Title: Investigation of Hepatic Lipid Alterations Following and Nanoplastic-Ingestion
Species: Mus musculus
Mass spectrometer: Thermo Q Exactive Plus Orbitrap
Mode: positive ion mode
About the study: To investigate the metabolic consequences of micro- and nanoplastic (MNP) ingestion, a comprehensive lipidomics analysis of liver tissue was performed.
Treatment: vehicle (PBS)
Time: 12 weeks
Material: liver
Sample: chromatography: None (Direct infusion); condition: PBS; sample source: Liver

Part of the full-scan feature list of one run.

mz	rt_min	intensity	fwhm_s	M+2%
428.213	11.02	6.8e3	3	-
427.378	11.06	5.0e4	6	-
416.267	11.06	1.6e4	4	-
387.256	11.07	9.5e4	3	-
395.125	11.07	4.7e4	6	-
400.305	11.07	4.0e4	3	-
386.196	11.07	3.8e4	4	-
396.222	11.07	3.8e4	4	-
428.206	11.07	3.5e4	5	-
428.337	11.07	3.4e4	3	-
410.275	11.07	3.3e4	3	-
390.321	11.07	2.5e4	3	-
428.373	11.07	2.2e4	6	-
382.279	11.07	2.0e4	5	-
391.320	11.07	1.1e4	4	-
385.243	11.07	1.1e4	9	-
427.269	11.07	1.1e4	3	-
389.304	11.07	1.0e4	5	-
406.220	11.08	1.8e5	3	33
414.321	11.08	1.7e5	3	-
414.233	11.08	1.5e5	3	-
394.212	11.08	1.4e5	3	-
430.228	11.08	1.1e5	3	-
393.151	11.08	9.7e4	2	-
386.202	11.08	8.3e4	3	-
417.261	11.08	7.9e4	3	-
416.285	11.08	7.5e4	3	-
423.331	11.08	6.5e4	2	-
383.123	11.08	6.4e4	3	-
408.171	11.08	6.2e4	4	-
423.199	11.08	6.1e4	2	-
412.218	11.08	5.7e4	3	-
397.294	11.08	5.2e4	3	-
403.232	11.08	5.2e4	2	-
403.288	11.08	5.0e4	4	-
427.134	11.08	4.7e4	9	-
403.273	11.08	4.5e4	6	-
401.257	11.08	4.5e4	5	-
386.253	11.08	4.3e4	3	-
383.206	11.08	4.1e4	3	-
